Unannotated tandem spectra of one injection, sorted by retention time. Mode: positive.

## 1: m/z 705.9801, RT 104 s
644.0126:999 705.9843:604 602.0239:233 645.0112:145 622.0286:99 582.0276:49

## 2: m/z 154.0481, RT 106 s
134.9435:999 116.9320:474 142.9856:219 133.9804:198 110.0351:191 124.9761:150 115.9699:126 136.0137:125 97.9596:97 106.9632:79 88.9561:63 118.9229:54 154.0505:54

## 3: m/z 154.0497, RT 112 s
134.9429:999 116.9322:462 133.9811:232 136.0153:150 124.9758:148 142.9857:133 106.9623:82 154.0495:74 115.9697:73

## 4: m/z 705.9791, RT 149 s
644.0135:999 705.9807:430 602.0215:169 645.0143:155 622.0271:71 685.9870:62

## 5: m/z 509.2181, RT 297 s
411.2511:999 429.2605:284 412.2542:242 184.0740:90 430.2655:79 413.2582:52

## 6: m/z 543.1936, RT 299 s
427.2181:999 445.2276:663 541.2996:586 443.1855:483 525.1861:471 184.0753:412 543.1908:392 526.1785:348 446.2312:253

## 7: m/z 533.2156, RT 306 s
142.9390:999 417.2386:207 533.2159:180 413.2676:128 435.2510:79 418.2415:70 415.2410:62 483.2581:59 465.2538:50 531.3306:46 355.2641:43 530.3497:41

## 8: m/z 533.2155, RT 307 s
142.9397:999 417.2377:234 533.2166:212 435.2502:116 413.2686:85 355.2629:77 483.2595:72 447.2394:71 415.2439:70 418.2449:69 399.2289:50 465.2483:48 484.2660:41

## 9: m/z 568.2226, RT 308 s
527.1990:999 411.2206:605 429.2322:417 447.2439:399 545.2116:377 509.1876:288 393.2117:272 528.2037:268 491.1780:174 430.2347:138 412.2257:134 546.2172:126 492.1819:108 510.1939:107 527.3337:100 543.1973:78 465.2587:72 529.1929:72 355.2618:70 448.2447:64 394.2110:53 427.2278:48

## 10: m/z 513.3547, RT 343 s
513.3572:999 465.2536:288 447.2456:167 466.2578:83 429.2347:81 448.2472:75 511.2967:60 511.3462:59 119.0855:57 105.0727:53 279.0358:53 481.0838:50

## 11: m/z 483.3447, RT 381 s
483.3453:999 437.2653:197 438.2668:41 431.2474:29 357.2830:28

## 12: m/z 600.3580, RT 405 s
577.3411:999 578.3445:378 595.3546:197 559.3305:155 596.3568:63 560.3387:57 579.3436:52 575.3226:40

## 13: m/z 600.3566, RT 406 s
577.3426:999 578.3437:282 559.3326:159 595.3535:156 579.3464:89 575.3251:56 596.3604:49 560.3351:43

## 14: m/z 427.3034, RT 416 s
189.1646:999 115.0386:971 187.1486:817 161.1347:771 147.1183:698 201.1629:655 107.0863:572 177.1660:572 205.1613:564 135.1187:512 159.1169:501 175.1500:491 109.1034:466 119.0854:466 163.1475:456 145.1016:452 203.1798:452 193.1574:410 173.1323:393 93.0703:368 123.1201:340 149.1327:337

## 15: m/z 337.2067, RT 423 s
337.2061:999 319.1947:442 262.2543:102 320.1955:102 335.1964:78 290.8965:60

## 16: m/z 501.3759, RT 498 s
501.3766:999 223.7815:41

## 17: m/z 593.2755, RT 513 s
593.2762:999 533.2539:157 461.2330:40 534.2743:37

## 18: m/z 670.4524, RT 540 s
670.4565:999 669.4366:66

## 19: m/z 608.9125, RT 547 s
87.0455:999 607.2933:974 588.3842:592 101.1886:325

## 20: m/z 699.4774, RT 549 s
699.4773:999 117.0919:70 175.1330:57 447.2991:57 467.3135:45 621.4106:40

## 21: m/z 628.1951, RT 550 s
355.0697:999 223.0644:593 299.0613:391 356.0713:336 285.0100:269 225.0436:245 371.1014:220 357.0686:191 359.0284:175 281.0509:169 266.9981:122 224.0653:120 429.0924:118 341.0185:109 372.1007:101 300.0658:96 297.0821:87 286.0108:87 73.0489:85 373.0875:67 207.0335:66 149.0444:65

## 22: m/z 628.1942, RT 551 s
355.0706:999 223.0641:736 299.0617:528 356.0715:325 285.0096:320 281.0521:246 371.1010:244 225.0434:239 357.0698:215 359.0266:204 224.0655:142 267.0007:139 300.0614:130 429.0875:126 73.0489:115 341.0168:110 149.0457:102 360.0278:96 207.0326:82 286.0081:77 372.1010:76 301.0607:75

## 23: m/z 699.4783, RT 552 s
699.4764:999 175.1326:67 505.3362:59 389.2487:57 447.2868:49 117.0928:48 233.1704:41 621.4215:41 679.4655:34

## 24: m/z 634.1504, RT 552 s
634.1507:999 357.0682:309 358.0676:246 356.0692:225 225.0625:209 287.0096:160 300.0652:147 223.0635:145 299.0629:134 301.0558:117 355.0769:110 224.0623:103 631.4315:91 390.8535:90 362.0283:87 227.0399:83 361.0236:75 372.1071:75

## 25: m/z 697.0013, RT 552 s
117.0909:999 389.2459:823 447.2933:754 175.1375:666 233.1759:591 621.4233:584 694.4698:559 115.0744:528

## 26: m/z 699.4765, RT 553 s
699.4778:999 175.1345:67 563.3734:66 311.2965:44 117.0925:41

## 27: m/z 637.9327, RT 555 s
87.0445:999 635.1509:733 226.9524:540 617.4035:357 158.9634:312 636.1492:266 203.1313:186 145.0902:179

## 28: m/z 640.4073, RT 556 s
640.4103:999 87.0457:157 617.4053:94 617.9182:69

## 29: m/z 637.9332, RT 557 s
87.0448:999 617.4052:622 635.1484:510 636.1522:301 390.8563:258 635.4285:246

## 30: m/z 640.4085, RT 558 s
640.4089:999 390.8538:75 87.0458:75 617.9139:66 617.4074:64

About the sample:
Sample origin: Mus musculus
Instrument: maXis
Preparation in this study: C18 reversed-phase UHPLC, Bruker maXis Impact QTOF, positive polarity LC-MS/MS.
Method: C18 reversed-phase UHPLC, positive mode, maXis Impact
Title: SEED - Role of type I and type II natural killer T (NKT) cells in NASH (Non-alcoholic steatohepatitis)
